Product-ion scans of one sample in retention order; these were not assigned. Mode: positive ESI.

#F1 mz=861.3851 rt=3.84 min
328.690 8
350.121 7
538.257 9
613.258 8
678.138 8
689.220 8
804.107 8
842.180 8
843.219 10
852.784 8
853.143 8
857.041 8
859.446 9
861.387 100

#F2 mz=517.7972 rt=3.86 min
86.090 11
90.049 12
102.048 28
120.078 67
129.098 11
173.126 100
201.083 46
201.120 62
205.094 12
219.094 17
313.222 18
341.224 12
370.244 23
499.323 24

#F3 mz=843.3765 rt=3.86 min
86.093 5
411.163 4
537.770 5
578.379 4
711.051 5
723.055 5
725.511 4
746.615 5
762.011 4
765.723 4
829.749 5
839.604 6
841.391 4
843.373 100

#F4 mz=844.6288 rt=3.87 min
212.134 33
229.152 40
474.472 34
657.236 37
676.851 33
792.344 38
805.053 34
810.368 34
810.632 33
814.742 36
818.397 38
820.338 47
842.946 37
844.629 100

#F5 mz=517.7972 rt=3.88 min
84.075 14
102.049 29
120.077 65
129.096 11
173.126 100
174.125 9
177.099 11
201.084 81
201.120 46
219.097 17
300.193 11
370.245 11
469.312 11
499.317 21

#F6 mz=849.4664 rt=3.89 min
213.152 10
235.106 12
314.207 15
430.235 11
658.644 9
665.398 9
692.370 31
692.870 53
693.364 10
759.801 9
807.992 40
846.427 10
847.397 15
849.470 100

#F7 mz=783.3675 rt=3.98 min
183.145 65
205.095 22
211.144 74
241.081 17
310.208 17
318.190 15
369.142 95
370.137 13
415.233 100
416.241 36
466.191 58
467.203 13
551.275 16
579.286 18

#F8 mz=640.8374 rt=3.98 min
126.052 11
263.137 100
302.143 14
323.171 14
373.222 13
376.186 11
401.226 12
443.752 12
509.159 10
526.999 10
528.759 11
585.307 34
586.314 11
613.542 10

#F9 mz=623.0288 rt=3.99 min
110.071 10
120.076 16
349.987 13
373.969 14
393.968 11
413.973 12
455.986 14
475.997 15
477.981 15
535.253 11
540.004 96
541.002 17
558.024 16
623.035 100

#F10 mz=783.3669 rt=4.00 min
183.147 45
184.152 8
205.094 10
211.141 48
318.178 20
369.140 100
370.144 20
415.233 96
416.236 17
466.191 53
467.195 14
551.294 9
579.285 10
580.279 8

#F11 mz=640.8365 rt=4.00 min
86.090 12
233.121 11
237.116 9
263.136 100
264.141 23
312.139 8
376.191 7
392.220 7
443.758 7
459.703 7
494.013 9
533.318 8
585.308 18
625.329 9

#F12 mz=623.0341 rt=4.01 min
333.958 14
393.975 19
394.007 13
413.984 14
415.967 13
455.987 25
475.985 15
478.003 16
500.148 14
540.007 98
541.010 25
558.016 35
621.281 13
623.029 100

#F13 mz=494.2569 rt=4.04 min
110.065 42
155.077 25
197.101 37
203.137 43
208.070 43
225.098 100
226.097 23
235.117 18
240.171 19
268.167 25
372.168 39
411.205 17
424.699 46
425.206 21

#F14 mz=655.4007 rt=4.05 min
155.085 14
166.080 15
183.146 64
187.106 25
211.142 100
212.148 20
233.123 19
310.212 21
311.212 19
312.154 49
344.255 21
425.246 56
441.305 65
524.309 36

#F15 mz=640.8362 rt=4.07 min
119.046 4
212.137 4
233.123 5
261.121 5
263.137 100
264.138 14
265.143 4
323.174 9
454.252 4
462.270 4
500.481 4
533.308 8
585.304 17
625.340 4

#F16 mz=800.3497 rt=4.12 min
229.154 100
230.159 14
312.188 10
340.194 8
436.160 8
577.738 8
679.075 8
724.387 8
731.204 10
760.037 8
775.874 9
776.722 10
788.332 14
798.309 12

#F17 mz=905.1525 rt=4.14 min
147.073 23
234.106 100
430.229 60
558.299 22
614.841 23
665.368 39
665.867 29
666.369 22
692.364 52
692.861 46
701.340 44
829.439 29
840.462 21
905.144 41

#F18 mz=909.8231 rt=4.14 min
147.074 17
234.108 100
430.227 32
615.334 23
665.355 33
665.869 20
693.377 19
699.374 14
701.339 22
792.930 16
829.437 14
849.479 15
905.805 15
909.831 17

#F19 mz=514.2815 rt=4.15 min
117.061 57
173.125 85
201.089 77
210.113 53
212.139 54
254.153 53
312.132 56
321.188 60
379.238 64
379.930 54
397.239 100
398.240 61
407.242 67
494.966 93

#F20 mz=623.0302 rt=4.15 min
111.076 9
204.979 9
290.923 12
393.964 15
394.969 9
413.982 11
414.487 9
455.988 9
477.989 24
540.003 68
558.021 18
559.021 9
559.049 8
623.035 100

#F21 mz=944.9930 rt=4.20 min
526.638 34
596.818 42
690.237 28
780.878 29
801.076 33
806.055 32
812.400 36
892.145 40
899.390 30
907.855 31
935.822 33
938.436 29
942.418 37
945.002 100

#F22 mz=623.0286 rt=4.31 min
386.942 12
393.973 24
413.969 20
415.986 11
444.159 10
446.922 10
455.995 11
475.249 11
477.992 19
521.280 10
540.009 62
541.015 11
558.009 34
623.034 100

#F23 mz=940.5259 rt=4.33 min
173.058 5
236.098 6
256.120 5
258.249 8
279.130 5
493.217 5
589.300 5
626.324 5
757.916 5
837.463 5
921.167 6
922.485 6
932.859 6
940.523 100

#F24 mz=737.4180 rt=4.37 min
169.131 20
197.127 28
201.088 18
244.126 37
284.157 14
334.137 18
423.187 16
571.333 24
571.834 28
615.856 100
616.358 96
616.858 54
692.896 16
737.418 97

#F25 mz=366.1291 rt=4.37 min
106.059 34
114.034 26
116.028 13
160.039 100
161.041 18
173.066 18
186.051 18
201.063 30
213.061 13
217.058 22
223.104 13
259.071 51
289.104 14
333.082 25

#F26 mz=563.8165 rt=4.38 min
100.108 36
173.128 50
193.146 39
197.128 98
225.117 41
302.164 48
312.163 100
373.238 42
379.232 91
397.245 59
407.230 69
408.233 66
498.949 41
516.290 38

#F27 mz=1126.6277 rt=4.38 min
209.075 5
235.124 6
307.128 5
598.375 6
643.127 5
713.927 6
730.343 5
790.696 8
817.430 6
835.864 6
935.831 6
976.759 5
1073.407 6
1126.627 100

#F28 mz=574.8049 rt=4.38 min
116.065 7
120.078 7
217.083 7
249.127 8
351.724 7
379.232 7
403.265 8
407.219 9
447.225 8
459.896 8
525.789 11
556.571 9
559.787 11
574.810 100

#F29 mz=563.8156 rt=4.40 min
86.090 25
173.125 82
197.125 27
225.122 51
294.144 48
302.167 47
312.155 100
313.163 36
351.699 72
379.234 68
397.242 62
407.227 46
425.234 26
450.257 25

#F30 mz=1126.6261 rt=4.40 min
233.077 4
235.088 4
476.862 3
708.834 5
890.706 4
895.690 4
900.524 4
916.532 4
980.909 4
1012.259 4
1064.776 3
1081.859 4
1124.862 6
1126.622 100

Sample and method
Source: Homo sapiens
Acquired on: maXis
Material: sputum
Method: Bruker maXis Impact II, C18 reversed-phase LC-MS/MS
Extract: ethyl acetate and methanol
Clinical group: cystic fibrosis
Title: Longitudinal CF Sputum Samples
Keywords: Cystic Fibrosis
